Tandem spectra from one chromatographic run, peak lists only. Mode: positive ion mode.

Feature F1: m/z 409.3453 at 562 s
strong (>30%): 407.308
medium (5-30%): 406.339 175.904 332.172 303.197 389.294 344.254 369.371 371.213 401.890 299.121 328.150 316.020 371.267 390.910 230.926 261.115 326.803

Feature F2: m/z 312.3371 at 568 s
strong (>30%): 310.311 232.195 289.188 292.113 131.895 158.958 266.147 228.880 269.103 278.172 251.048 259.204 122.998 273.881 122.049 272.980 248.002 283.108

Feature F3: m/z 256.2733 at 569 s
strong (>30%): 189.163 215.885 171.941 195.142 223.186 219.161 201.155 233.057 135.082 111.114 149.128 213.924 57.970 137.095 191.179 244.893 133.096

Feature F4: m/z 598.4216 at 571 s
strong (>30%): 595.933 595.383 596.901 133.088 362.091 288.915 595.719 254.145 575.219 158.961 353.294 157.097 264.950 321.197 223.145 271.191 315.236 534.861

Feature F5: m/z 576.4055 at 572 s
strong (>30%): 573.441 226.952 574.400 573.905 574.439 573.383 276.147 178.107 232.129 288.923 456.799 574.564 158.961 216.921 421.896 555.350 105.070 477.241

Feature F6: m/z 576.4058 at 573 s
strong (>30%): 573.916 565.894 574.400 574.449 233.118 243.127 528.776 549.334 543.467 275.157 574.502 574.561 251.171 380.303 440.891 277.238 572.710 292.229

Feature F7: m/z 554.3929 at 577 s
strong (>30%): 551.592 266.258 220.933 552.397 111.114 419.318 364.090 511.350 487.387 285.239 551.375 251.106 486.860 307.853 430.918 184.886 277.216 283.186

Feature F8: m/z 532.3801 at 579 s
strong (>30%): 529.458 529.398 226.948 530.459 530.382 430.912 367.315 530.204 397.320 254.146 299.029 267.214 406.265 494.465 529.906 133.100 177.121 447.894

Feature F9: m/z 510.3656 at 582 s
strong (>30%): 508.581
medium (5-30%): 442.883 263.886 508.471 421.251 129.071 232.120 279.194 451.336 457.080 158.961 290.931 305.778 226.942 207.168 288.908 371.172 469.408

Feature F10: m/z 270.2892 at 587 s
strong (>30%): 252.276 135.061 209.853 213.054 169.048 268.128 156.168 157.085

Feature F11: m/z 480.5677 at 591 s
strong (>30%): 189.166 207.174 225.182 477.394 432.204 158.966 190.166 196.020 321.251 234.016 444.287 134.101 93.067 309.328
medium (5-30%): 411.149 133.101 135.119 160.125

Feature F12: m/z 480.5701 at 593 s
strong (>30%): 207.172 256.301 456.370 280.106 270.323 297.242 254.277 435.391 137.097 226.247 135.057 226.945 460.290 478.399 461.264 189.159 314.174 352.180

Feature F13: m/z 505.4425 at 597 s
strong (>30%): 503.441
medium (5-30%): 503.337 254.151 285.329 502.335 397.811 456.840 216.921 457.850 436.879 226.943 195.101 391.879 479.587 301.173 457.441 97.097 362.921

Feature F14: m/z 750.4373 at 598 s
strong (>30%): 709.377 710.380 711.377
medium (5-30%): 712.380 226.948 693.344 696.339 494.601 714.377 133.102 713.370 245.145 621.773 694.341 707.611
weak (<5%): 409.149 567.848 349.168

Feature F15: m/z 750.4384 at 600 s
strong (>30%): 709.381 711.377 710.385
medium (5-30%): 712.381 713.397 713.363 226.954 695.375

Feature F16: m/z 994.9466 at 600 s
strong (>30%): 522.596 523.596 524.600
medium (5-30%): 226.955 525.599 296.334 610.526 329.263 330.257 515.761 864.808 183.026 519.395 320.868 842.773 523.377 404.774 419.216

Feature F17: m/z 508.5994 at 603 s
strong (>30%): 505.441 506.420 505.414 156.990 304.898 226.189 284.321 270.311 304.773 442.874 193.022 292.907 494.053 127.150 165.158 439.175 492.547 306.886

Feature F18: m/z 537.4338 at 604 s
strong (>30%): 495.296
medium (5-30%): 282.309 284.290 145.097 233.131 306.858 302.235 203.195 241.173 268.308 354.875 172.887 327.351 123.116 163.149 527.643 254.199 268.927

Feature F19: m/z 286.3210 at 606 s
strong (>30%): 284.294
medium (5-30%): 245.879 246.116 242.969 234.278 132.946 99.114 99.017 220.937 281.854 245.177 261.126 131.156 261.895 158.989 197.024 228.890 268.300

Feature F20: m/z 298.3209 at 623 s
strong (>30%): 159.959 184.889 258.280 252.875 160.907 202.900 182.896 250.862 115.035 185.880 111.914 135.045 193.234 275.095

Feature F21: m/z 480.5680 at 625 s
strong (>30%): 256.295 299.211 477.300 313.120 315.940 463.481 306.900 409.802 93.065 255.286 464.534 189.156 370.318 195.095 301.108 366.902 310.074 324.796

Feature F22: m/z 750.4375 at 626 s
strong (>30%): 709.382 711.381 710.385
medium (5-30%): 712.385 713.384
weak (<5%): 693.350

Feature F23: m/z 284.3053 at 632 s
strong (>30%): 263.885 265.222 192.869 253.907 175.144 115.959 259.051 243.886 245.878 236.895 220.861 233.909 97.098 237.272 277.748 261.893 216.915 241.896

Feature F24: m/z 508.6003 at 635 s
strong (>30%): 312.814 362.920 306.893 506.526 506.564 190.236 368.394 506.301 158.964 284.336 451.777 249.943 228.153 451.498 469.804 270.313 314.866 378.417

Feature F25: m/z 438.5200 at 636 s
strong (>30%): 371.160 270.317 170.197 282.694 388.399 320.860 185.888 402.256 402.907 430.915 226.958 272.885 306.895 135.004 214.251 302.173 435.343 436.447

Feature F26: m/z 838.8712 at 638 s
strong (>30%): 226.950
medium (5-30%): 566.888 702.857 498.901 158.964 318.874 634.866 473.295 824.735 227.949 430.909 187.971 346.801 544.747 585.338 258.160 673.562 793.609

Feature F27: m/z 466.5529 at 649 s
strong (>30%): 226.947 464.517 319.969 123.083 247.032 464.384 462.743 464.909 410.488 146.118 262.898 409.150 422.347 158.954 166.083 226.080 397.063 464.268

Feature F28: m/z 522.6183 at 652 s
strong (>30%): 270.312 520.579 320.862 271.320

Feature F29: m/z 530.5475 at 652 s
strong (>30%): 226.950 158.961
medium (5-30%): 297.692 295.950 374.200 279.933 323.198 362.936 277.182 162.938 411.076 471.433 316.797 429.366 367.439 498.891 528.557 448.331

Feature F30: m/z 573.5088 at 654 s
strong (>30%): 530.521 226.953 255.175 553.865 354.901 437.155 571.491 259.059 570.362 531.532 571.336 487.519 571.818 437.288 449.816 571.446 180.103 241.050

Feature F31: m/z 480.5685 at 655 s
strong (>30%): 320.855 405.739 228.273 190.898 257.150 311.931 153.048 414.283 422.224 325.873 277.149 117.987 228.243 216.921 284.275 478.358 93.067 410.165

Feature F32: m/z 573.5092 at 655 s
strong (>30%): 571.463 571.921 570.435 506.276 297.173 184.894 365.318 187.817 540.360 570.875 162.994 218.913 226.949 531.357 343.264 482.753 498.914 501.223

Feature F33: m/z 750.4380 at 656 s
strong (>30%): 709.378 710.380 711.376
medium (5-30%): 712.379 226.949
weak (<5%): 713.385 653.313

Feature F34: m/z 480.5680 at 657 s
strong (>30%): 415.290 193.790 256.291 478.545 189.155 242.299 299.083 366.801 226.256 334.810 315.147 470.145 268.297 226.954 410.696 417.272 426.351 465.564

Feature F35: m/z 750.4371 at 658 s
strong (>30%): 709.377 710.382 711.378 712.379
medium (5-30%): 226.949 693.350
weak (<5%): 713.386 712.473

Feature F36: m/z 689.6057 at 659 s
strong (>30%): 249.143 226.951 686.434
medium (5-30%): 411.322 362.279 489.425 671.579 208.136 412.320 674.591 430.916 624.513 490.425 250.148 363.282 177.087 687.560 236.177

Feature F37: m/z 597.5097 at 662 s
strong (>30%): 341.243 342.246 595.500 226.947 343.255
medium (5-30%): 362.926 158.962 595.575 294.939 264.765 317.206 225.000 315.247 512.582 181.065 506.566 562.355 277.223

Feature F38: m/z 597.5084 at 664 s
strong (>30%): 341.242
medium (5-30%): 226.951 595.503 342.247 343.259 317.206 430.914 158.957 362.923 253.143 344.259
weak (<5%): 594.617 369.275 566.901 530.536 595.623

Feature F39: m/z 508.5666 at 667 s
strong (>30%): 256.263 284.294 506.522 257.265 506.570 467.123 471.813 226.951 312.322 269.307
medium (5-30%): 270.314 382.408 224.113 309.017 414.130 172.869 220.892 505.319

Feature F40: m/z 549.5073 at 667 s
strong (>30%): 497.279
medium (5-30%): 547.470 441.218 268.299 508.545 263.231 341.370 237.224 105.070 307.225 547.604 228.957 344.873 475.302 497.367 546.483 52.044 529.035

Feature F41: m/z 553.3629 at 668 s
strong (>30%): 497.279 498.285
medium (5-30%): 508.548 499.292 551.624 442.220 550.635 441.209 551.497 509.547 177.167
weak (<5%): 438.832 539.305 427.305

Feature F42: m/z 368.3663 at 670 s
strong (>30%): 282.315 326.342 327.345 308.330
medium (5-30%): 301.176 283.314 147.068 214.027 252.863 284.298 184.889 229.918 328.349 309.327 312.354 310.225 258.886 234.208

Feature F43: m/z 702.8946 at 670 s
strong (>30%): 226.950 158.962 430.914
medium (5-30%): 362.926 294.938 498.906 194.194 437.293 368.315 655.579 160.991 296.910 566.883 634.561 243.168 602.527 243.960 290.186

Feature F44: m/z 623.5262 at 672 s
strong (>30%): 341.245
medium (5-30%): 342.251 343.259 226.951 305.257 369.283
weak (<5%): 620.500 250.150

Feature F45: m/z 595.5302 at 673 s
strong (>30%): 341.246 317.208
medium (5-30%): 343.252 226.951 497.278 342.251 593.515 362.930 112.113 252.880 243.283 395.162 430.914 518.618 593.676 344.267 482.869 318.209

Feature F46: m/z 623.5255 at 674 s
strong (>30%): 341.244
medium (5-30%): 342.250 343.253 369.277 305.241 340.355 620.508
weak (<5%): 311.294

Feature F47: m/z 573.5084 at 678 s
strong (>30%): 571.473 571.503 531.539 531.433 439.150 345.277 343.266 371.173 494.567 121.106 489.811 294.193 315.269 318.255 443.327 346.275 371.875 526.113

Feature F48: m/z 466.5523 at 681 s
strong (>30%): 226.949 464.513 362.918 298.345 430.906 295.126 220.968 294.951 352.807 450.400 127.148 285.808 400.963 463.379 421.350 227.951 158.962 262.878

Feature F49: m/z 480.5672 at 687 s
strong (>30%): 478.491 107.966 226.957 280.969 78.070 369.188 123.115 415.259 158.963 175.944 207.166 276.917 301.208 391.989 454.063 298.918 256.261 478.539

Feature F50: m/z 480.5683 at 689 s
strong (>30%): 254.281 299.315 207.172 328.155 392.960 240.278 256.266 242.287 228.225 286.323 449.069 257.268 441.292 256.295 163.144 270.310 162.938 256.958

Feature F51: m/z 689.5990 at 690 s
strong (>30%): 249.145 361.270 362.274 489.430 250.147 687.445 208.143 686.440 363.287
medium (5-30%): 623.501 226.948 304.272 209.149 321.165 490.436 277.173 177.126 223.130

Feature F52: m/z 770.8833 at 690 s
strong (>30%): 226.950 498.903 430.916 634.875 566.888
medium (5-30%): 362.926 158.962 767.600 702.860 566.945 499.908 263.117 66.089 509.569 466.839 226.254 199.150 301.095

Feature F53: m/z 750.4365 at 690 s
strong (>30%): 709.378 711.381 710.394
medium (5-30%): 226.946 712.388 747.842 158.958 693.337 362.937 495.582 674.796 288.337 546.857 569.117 97.062 542.897 746.849 497.151

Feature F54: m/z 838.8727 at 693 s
strong (>30%): 226.949 566.891 430.914
medium (5-30%): 634.880 362.925 702.867 835.593 432.919 494.562 498.895 767.606 130.136 472.896 770.852 261.156 836.615 322.237 264.935

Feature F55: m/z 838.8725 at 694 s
strong (>30%): 226.950 566.890 430.914 702.865 362.922
medium (5-30%): 158.964 634.870 498.901 770.860 567.890 289.139 719.854 835.644 268.873 797.471 329.256 363.931 257.201

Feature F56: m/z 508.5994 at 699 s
strong (>30%): 256.258 477.482 226.952 506.534 464.807 507.069 228.233 311.295 457.166 506.454 257.306 279.170 145.102 284.295 354.362 98.924 437.171 125.127

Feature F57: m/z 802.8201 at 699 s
strong (>30%): 226.951
medium (5-30%): 362.927 158.961 498.903 430.915 800.591 566.947 472.926 671.744 736.493 466.916 634.870 218.105 299.205 624.836 446.889 538.373 624.771

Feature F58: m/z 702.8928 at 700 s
strong (>30%): 226.950 430.911
medium (5-30%): 158.963 566.889 321.167 294.935 498.907 431.916 279.189 322.170 362.926 588.523 336.926 159.972 249.139 105.070 364.930 417.329

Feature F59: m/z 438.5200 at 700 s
strong (>30%): 301.168 309.829 214.248 371.171 435.259 186.184 226.958 254.882 369.422 372.155 184.883 261.138 98.069 271.280 324.133 146.118 326.247

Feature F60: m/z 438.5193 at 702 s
strong (>30%): 158.966 375.387 242.293 368.172 323.041 256.266 268.295 301.160 271.325 367.127 372.831 390.998 372.159

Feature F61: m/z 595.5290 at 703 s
strong (>30%): 317.208 341.242 226.951 309.221
medium (5-30%): 318.211 593.489 343.257 430.915 320.869 362.922 254.285 252.871 593.624 319.211 592.349 283.264 456.838 239.178

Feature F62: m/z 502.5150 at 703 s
strong (>30%): 500.513 226.950 252.879
medium (5-30%): 320.858 121.062 158.961 498.452 371.185 278.291 460.436 279.923 413.000 301.175 499.347 500.375 298.919 428.130 437.147

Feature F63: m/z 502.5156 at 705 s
strong (>30%): 226.949 500.521
medium (5-30%): 430.918 184.886 437.149 158.961 498.421 228.951 362.926 499.374 498.656 497.407 320.866 432.519 214.175 157.030 372.255 297.081

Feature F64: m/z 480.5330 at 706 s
strong (>30%): 256.263 257.266
medium (5-30%): 284.293 228.230 226.958 336.303 228.881 114.088 343.827 265.282 194.005 285.295 340.354 403.234 268.302 297.184 466.464 102.086

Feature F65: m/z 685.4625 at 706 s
strong (>30%): 249.146 226.953 620.074 129.984 123.080 289.078 194.124 289.210 344.348 590.500 349.292 198.141 407.337 123.122 264.142 195.101 277.169 284.299

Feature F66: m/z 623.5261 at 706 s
strong (>30%): 341.243 250.147 249.147 343.256
medium (5-30%): 621.512 342.252 558.489 557.491 581.485 226.954 279.188 311.298 340.352 345.283 334.248 332.191 301.229 173.131

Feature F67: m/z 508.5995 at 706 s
strong (>30%): 284.294 338.149 266.008 200.870 489.794 504.925 434.396 318.788 362.918 491.544 256.296 498.123 350.331 254.285 389.296 240.262 439.134 443.340

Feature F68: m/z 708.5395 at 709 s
strong (>30%): 663.453 495.266 664.455
medium (5-30%): 551.330 439.202 607.389 496.267 552.332 665.462 497.273 705.468 440.204 608.394 226.953 575.492 705.431
weak (<5%): 706.669 705.817

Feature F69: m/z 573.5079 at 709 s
strong (>30%): 571.506 226.952 293.202 77.932 571.589 570.357 507.474 540.337 295.218 301.173 570.449 343.252 438.150 521.881
medium (5-30%): 322.344 345.283 492.551 571.322

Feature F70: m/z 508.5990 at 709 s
strong (>30%): 256.260 284.290 505.448 285.295 107.968 362.967 420.321 303.236 305.184 303.184 147.113 301.181 208.131 270.312 379.812 164.990 440.941 240.145

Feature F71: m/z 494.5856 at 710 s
strong (>30%): 230.171 227.004 300.268
medium (5-30%): 298.249 242.176 231.175 363.007 228.158 216.151 293.198 254.198 80.945 202.172 456.281 327.287 244.190 229.165 299.260

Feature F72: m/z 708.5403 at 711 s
strong (>30%): 495.385 663.616 551.463 664.617 496.388
medium (5-30%): 439.308 552.463 607.536 440.311 608.540 383.235 497.384 553.465 665.624

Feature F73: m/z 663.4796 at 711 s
strong (>30%): 495.383 440.311 439.302 607.536 227.005 608.539
medium (5-30%): 496.390 441.320 304.342 661.612 383.232 439.369 495.688 661.719 285.233 384.232 431.013 497.385

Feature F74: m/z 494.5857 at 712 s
strong (>30%): 230.174 300.271 227.006
medium (5-30%): 159.000 231.175 298.253 363.015 427.444 215.187 411.085 189.137 489.993 270.308 326.978 193.988 205.965 491.530 174.167

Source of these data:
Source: Cyanobacteria
MS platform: maXis
Preparation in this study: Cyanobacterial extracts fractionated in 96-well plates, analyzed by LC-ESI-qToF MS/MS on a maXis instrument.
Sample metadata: method: LC-ESI-qToF MS/MS, maXis
Study: Cyanobacteria
Accession: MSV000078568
